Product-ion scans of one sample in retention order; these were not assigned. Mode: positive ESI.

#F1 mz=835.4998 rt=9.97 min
strong (>30%): 184.0744 268.0038 284.0005
medium (5-30%): 146.9840 208.0017 239.2394 269.0113 281.9604 284.9973 322.0170 323.0093 341.2973 551.5015 552.5126 649.5145 650.5245 651.5402 774.5074

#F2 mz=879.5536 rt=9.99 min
strong (>30%): 268.0009 283.9991 284.9958
medium (5-30%): 104.1085 184.0756 265.9911 266.0129 285.9976 291.0239 305.9804 322.0100 551.4924 562.2565 564.2474 577.5197 578.2419 578.5225 604.2838

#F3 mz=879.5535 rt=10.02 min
strong (>30%): 268.0013 283.9981
medium (5-30%): 104.1080 184.0715 265.9913 266.9942 281.9830 285.0006 305.9826 306.9771 322.0097 325.0040 551.4954 552.5058 577.5164 578.2593 579.5375 842.5120

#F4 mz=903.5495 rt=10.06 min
strong (>30%): 184.0724 268.0026 283.9958
medium (5-30%): 104.1064 266.0119 266.9938 269.0088 282.0018 283.9493 284.9907 305.9785 322.0143 590.2895 603.5303 604.5310 627.5381 734.5731 735.5831

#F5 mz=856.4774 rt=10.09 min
strong (>30%): 284.0031 305.9788
medium (5-30%): 133.0656 184.0833 191.1801 268.0038 269.0110 281.9877 283.8913 283.9694 284.9949 306.9810 322.0244 365.1636 551.1851 552.5058 575.4859 856.4789

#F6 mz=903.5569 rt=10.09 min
strong (>30%): 184.0747 268.0011 284.0006
medium (5-30%): 267.2683 284.9989 285.9981 305.9794 322.0155 506.3418 577.5237 578.5278 588.2752 590.2902 603.5361 604.5461 734.5735 756.5458 757.5502

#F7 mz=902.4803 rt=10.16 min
strong (>30%): 184.0721 268.0008 283.9990
medium (5-30%): 266.9971 281.9792 282.0053 305.9789 322.0163 325.0013 577.5210 603.5252 604.5312 631.4979 632.4882 734.5652 735.5887 756.5622 757.5364

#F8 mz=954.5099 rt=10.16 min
strong (>30%): 184.0731
medium (5-30%): 268.0077 283.9946 313.2713 330.1499 370.2364 389.9062 405.9082 420.0861 439.4286 518.2576 519.1612 551.4932 627.5272 656.5850 782.5812 786.6152 910.5135

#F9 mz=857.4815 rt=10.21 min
strong (>30%): 283.9989 305.9795
medium (5-30%): 137.1311 184.0706 265.2526 266.0132 267.9981 282.0033 284.9916 299.2459 306.9823 307.9790 577.5270 578.5157 600.2330 673.5222 857.4943

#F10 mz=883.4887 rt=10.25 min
strong (>30%): 283.9951 284.9963 305.9789
medium (5-30%): 184.0733 225.1348 250.1283 266.9849 268.0017 268.9910 269.9992 285.9967 306.9778 323.0200 376.0371 551.5120 552.4915 563.3945 626.5190

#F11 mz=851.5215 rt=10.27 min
strong (>30%): 268.0052 283.9984
medium (5-30%): 184.0779 269.0077 281.9805 284.9973 286.0021 303.9848 305.9803 322.0107 551.4341 551.4993 552.5049 665.4645
weak (<5%): 85.0635 221.2265 238.1538 310.0095

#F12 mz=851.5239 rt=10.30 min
strong (>30%): 268.0023 283.9965
medium (5-30%): 184.0697 239.2350 266.0075 269.0071 281.9805 284.9956 286.0018 305.9859 322.0091 551.4988 552.5063
weak (<5%): 298.1642 324.0100 356.0850 450.3045 580.2504

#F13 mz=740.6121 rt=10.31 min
strong (>30%): 184.0727 185.0748
medium (5-30%): 99.0434 135.1209 187.0795 187.1200 313.2809 359.0168

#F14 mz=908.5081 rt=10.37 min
strong (>30%): 268.0007 283.9972 305.9788
medium (5-30%): 179.0992 184.0761 265.9919 266.9935 275.2050 285.0017 295.2239 303.9838 306.9809 322.0146 550.2628 577.5089 578.5222 591.2974 908.5087

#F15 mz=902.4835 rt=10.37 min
strong (>30%): 184.0732 283.9974
medium (5-30%): 95.0780 268.0034 284.9944 293.2091 305.9436 577.5165 599.5118 603.5275 613.4693 631.4882 734.5841 735.5808 857.4697
weak (<5%): 458.1385 591.2318 605.4874

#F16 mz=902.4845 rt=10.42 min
strong (>30%): 184.0725 268.0029 283.9992
medium (5-30%): 185.0774 266.0124 269.0056 284.9995 293.2067 305.9731 322.0225 325.0010 341.3103 506.2472 603.5217 631.4942 734.5656 735.6112 756.5546

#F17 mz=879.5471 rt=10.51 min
strong (>30%): 268.0044 283.9970
medium (5-30%): 184.0725 266.0114 267.9397 269.0048 281.9825 285.0029 303.9866 305.9811 322.0170 324.0259 551.4959 552.5276 564.2424 577.5130 578.5146 579.5336

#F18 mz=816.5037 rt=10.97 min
strong (>30%): 184.0736
medium (5-30%): 86.0957 126.9859 146.9800 185.0766 186.0778 188.0788 293.2717 573.4758 697.4647 756.5493 757.5630 812.6307

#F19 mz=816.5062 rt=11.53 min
strong (>30%): 184.0721
medium (5-30%): 86.0977 98.9806 146.9823 185.0739 324.0474 697.4789 756.4569 756.4960 756.5515 757.6562

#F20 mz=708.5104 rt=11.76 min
strong (>30%): 495.2639 551.3280 552.3351 607.3891 608.3997 663.4617
medium (5-30%): 439.2018 496.2692 551.2699 553.3211 607.3417 608.3145 663.3965 664.4561 665.4509
weak (<5%): 225.1508 554.3226 609.4041

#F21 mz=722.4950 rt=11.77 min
strong (>30%): 495.2666 496.2737 551.3275 552.3289 607.3883 608.3876 663.4499 685.4363
medium (5-30%): 439.1967 497.2788 553.3275 607.2897 664.4599 686.4451
weak (<5%): 496.1781 549.7678 551.2010 663.3840

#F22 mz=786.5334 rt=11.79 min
strong (>30%): 124.0864 184.0728
medium (5-30%): 123.0916 146.9830 551.3278 552.3458 607.3931 663.4535 664.4575
weak (<5%): 122.0959 125.0828 185.0773 495.2680 608.3926 665.4654 725.4976 782.5736 783.5742

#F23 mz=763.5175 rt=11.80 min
strong (>30%): 101.0707 184.0740
medium (5-30%): 185.0781 663.4492 760.5814
weak (<5%): 99.0865 100.1119 102.0753 125.0002 192.1791 389.9017 761.5801

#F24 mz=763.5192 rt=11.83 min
strong (>30%): 184.0724
medium (5-30%): 101.0702 185.0778 760.5956 761.5839
weak (<5%): 102.0752 164.0139 184.0172 186.0755 509.2690 760.5342

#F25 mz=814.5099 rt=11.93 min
strong (>30%): 184.0725
medium (5-30%): 146.9811 185.0765 573.4891 697.4822 756.5431 810.6069
weak (<5%): 137.1365 811.5944

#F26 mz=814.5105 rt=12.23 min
strong (>30%): 184.0735
medium (5-30%): 146.9813 185.0807 756.5504
weak (<5%): 160.9810 445.3180 757.5342 811.6211

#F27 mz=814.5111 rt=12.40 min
strong (>30%): 184.0729
medium (5-30%): 146.9840 185.0711 697.4700 756.5596 757.5709
weak (<5%): 186.0723 191.1698 221.0445 557.0318 573.4791 698.4550 812.6359

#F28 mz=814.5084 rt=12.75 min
strong (>30%): 184.0724
medium (5-30%): 146.9824 185.0759 186.0748 187.1700 546.3729 756.5640 810.6229 811.5999

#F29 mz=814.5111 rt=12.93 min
strong (>30%): 184.0717
medium (5-30%): 86.0948 124.9970 146.9828 185.0685 445.0530 445.1161 573.4788 627.5046 756.5555 757.5557
weak (<5%): 189.0374 697.4689

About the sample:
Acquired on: maXis
Run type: blank
Method: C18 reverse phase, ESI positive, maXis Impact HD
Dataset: Antibiotic Mice All Tissue
Tags: Antibiotics, Bile Acids, Mice tissue
Accession: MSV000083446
